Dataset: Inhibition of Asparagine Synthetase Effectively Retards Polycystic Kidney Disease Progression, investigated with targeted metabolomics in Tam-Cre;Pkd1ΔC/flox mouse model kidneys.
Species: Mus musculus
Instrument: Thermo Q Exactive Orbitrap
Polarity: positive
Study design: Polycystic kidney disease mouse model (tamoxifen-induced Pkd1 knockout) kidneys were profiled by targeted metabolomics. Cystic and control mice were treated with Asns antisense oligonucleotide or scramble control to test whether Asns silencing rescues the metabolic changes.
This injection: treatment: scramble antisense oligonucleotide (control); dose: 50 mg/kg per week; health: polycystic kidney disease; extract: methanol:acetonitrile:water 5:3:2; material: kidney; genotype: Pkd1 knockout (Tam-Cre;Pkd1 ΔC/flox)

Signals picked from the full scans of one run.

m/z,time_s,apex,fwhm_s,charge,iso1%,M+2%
89.507,271,5.8e6,2,-,-,-
98.512,272,1.1e7,4,-,-,-
98.512,273,9.5e6,2,-,-,-
89.507,274,4.8e6,2,-,-,-
99.513,275,1.8e6,2,-,-,-
98.512,276,8.8e6,5,1,0,-
89.507,277,4.1e6,2,-,-,-
110.020,277,2.6e6,4,-,-,-
89.507,277,4.4e6,1,-,-,-
99.513,277,1.8e6,1,-,-,-
89.507,278,4.1e6,1,-,-,-
158.961,278,4.0e6,2,-,-,-
98.512,281,7.6e6,3,-,-,-
110.020,281,2.0e6,3,-,-,-
99.512,283,1.9e6,2,-,-,-
98.512,284,7.3e6,2,-,-,-
99.513,284,1.9e6,2,-,-,-
89.507,285,3.5e6,3,-,-,-
98.512,285,6.9e6,4,-,-,-
89.507,286,3.3e6,1,-,-,-
89.507,287,3.2e6,1,-,-,-
158.961,288,4.3e6,10,-,-,-
89.507,288,3.1e6,1,-,-,-
99.512,288,1.9e6,4,-,-,-
158.961,292,4.3e6,5,-,-,-
98.512,297,5.6e6,2,-,-,-
89.507,298,2.6e6,2,-,-,-
99.512,298,1.7e6,2,-,-,-
